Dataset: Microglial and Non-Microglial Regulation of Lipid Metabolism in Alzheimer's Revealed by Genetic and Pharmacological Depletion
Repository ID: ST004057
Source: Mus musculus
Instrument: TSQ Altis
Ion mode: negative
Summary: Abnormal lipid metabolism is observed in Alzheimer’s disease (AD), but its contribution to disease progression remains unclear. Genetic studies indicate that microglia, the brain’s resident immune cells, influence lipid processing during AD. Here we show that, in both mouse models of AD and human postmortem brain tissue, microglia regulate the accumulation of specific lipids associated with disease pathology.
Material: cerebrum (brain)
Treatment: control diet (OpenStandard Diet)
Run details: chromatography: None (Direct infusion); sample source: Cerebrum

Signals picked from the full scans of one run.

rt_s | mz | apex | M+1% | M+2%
2 | 990.7 | 2.8e4 | - | -
2 | 644.4 | 2.8e4 | - | -
2 | 647.1 | 2.4e4 | - | -
2 | 705.2 | 2.3e4 | - | -
3 | 614.5 | 2.0e4 | - | -
3 | 637.6 | 1.8e4 | - | -
4 | 943.0 | 4.3e4 | - | -
4 | 701.8 | 3.6e4 | - | -
4 | 869.3 | 3.5e4 | - | -
4 | 650.3 | 3.0e4 | - | -
4 | 683.0 | 1.4e4 | - | -
5 | 945.5 | 2.4e4 | - | -
5 | 981.5 | 2.4e4 | - | -
5 | 690.9 | 1.4e4 | - | -
6 | 711.1 | 4.3e4 | - | -
6 | 947.7 | 2.6e4 | - | -
6 | 783.6 | 1.8e4 | - | -
6 | 693.4 | 5.9e4 | - | -
6 | 814.4 | 3.9e4 | - | -
6 | 639.5 | 1.6e4 | - | -
7 | 751.1 | 4.0e4 | - | -
7 | 882.8 | 3.9e4 | - | -
7 | 970.0 | 2.6e4 | - | -
7 | 950.5 | 2.5e4 | - | -
7 | 990.3 | 2.3e4 | - | -
8 | 714.0 | 2.1e4 | - | -
8 | 865.2 | 1.8e4 | - | -
8 | 609.4 | 1.7e4 | - | -
9 | 610.5 | 3.0e4 | - | -
9 | 928.6 | 2.8e4 | - | -
9 | 911.5 | 2.5e4 | - | -
9 | 844.0 | 2.4e4 | - | -
9 | 884.9 | 1.9e4 | - | -
10 | 626.6 | 3.3e4 | - | -
10 | 753.9 | 3.2e4 | - | -
10 | 628.5 | 2.8e4 | - | -
10 | 874.3 | 2.7e4 | - | -
10 | 975.7 | 2.0e4 | - | -
10 | 693.6 | 5.6e4 | - | -
10 | 882.1 | 4.8e4 | - | -
10 | 810.9 | 4.1e4 | - | -
10 | 962.2 | 3.9e4 | - | -
10 | 741.4 | 3.5e4 | 75 | -
10 | 713.2 | 3.5e4 | - | -
10 | 955.4 | 3.5e4 | - | -
10 | 689.3 | 3.3e4 | - | -
10 | 921.8 | 2.3e4 | - | -
10 | 633.5 | 1.9e4 | - | -
11 | 964.5 | 5.9e4 | - | -
11 | 674.0 | 3.3e4 | - | -
11 | 982.4 | 2.8e4 | - | -
11 | 674.7 | 2.5e4 | - | -
11 | 903.1 | 1.9e4 | - | -
11 | 949.4 | 1.7e4 | - | -
12 | 849.1 | 5.9e4 | - | -
12 | 781.7 | 5.7e4 | - | -
12 | 692.8 | 5.3e4 | - | -
12 | 760.3 | 4.8e4 | - | -
12 | 943.1 | 3.9e4 | - | -
12 | 725.4 | 3.9e4 | - | -
12 | 733.9 | 3.9e4 | - | -
12 | 870.6 | 3.4e4 | - | -
12 | 853.1 | 3.4e4 | - | -
12 | 636.7 | 3.3e4 | - | -
12 | 999.5 | 1.9e4 | - | -
13 | 703.7 | 5.3e4 | - | -
13 | 654.9 | 5.2e4 | - | -
13 | 622.7 | 4.6e4 | - | -
13 | 625.5 | 4.4e4 | - | -
13 | 813.2 | 3.5e4 | - | -
13 | 700.0 | 3.2e4 | - | -
13 | 763.1 | 3.2e4 | - | -
13 | 640.0 | 3.0e4 | - | -
13 | 712.1 | 1.7e4 | - | -
14 | 768.7 | 7.9e4 | - | -
14 | 716.7 | 6.1e4 | - | -
14 | 749.8 | 5.5e4 | - | -
14 | 875.5 | 5.0e4 | - | -
14 | 967.4 | 4.5e4 | - | -
14 | 760.8 | 4.2e4 | - | -
14 | 697.1 | 3.6e4 | - | -
14 | 946.9 | 3.4e4 | - | -
14 | 648.4 | 3.2e4 | - | -
14 | 704.3 | 3.2e4 | - | -
14 | 962.8 | 3.1e4 | - | -
14 | 642.4 | 2.5e4 | - | -
14 | 977.1 | 2.5e4 | - | -
14 | 904.2 | 2.3e4 | - | -
14 | 877.5 | 6.0e4 | - | -
14 | 731.6 | 5.5e4 | - | -
14 | 968.1 | 5.4e4 | - | -
14 | 757.1 | 4.5e4 | - | -
14 | 696.3 | 4.1e4 | - | -
14 | 784.0 | 4.0e4 | - | -
14 | 611.9 | 3.9e4 | - | -
14 | 784.8 | 3.5e4 | - | -
14 | 975.1 | 3.4e4 | - | -
14 | 954.9 | 3.2e4 | - | -
14 | 897.9 | 2.0e4 | - | -
15 | 707.6 | 5.7e4 | - | -
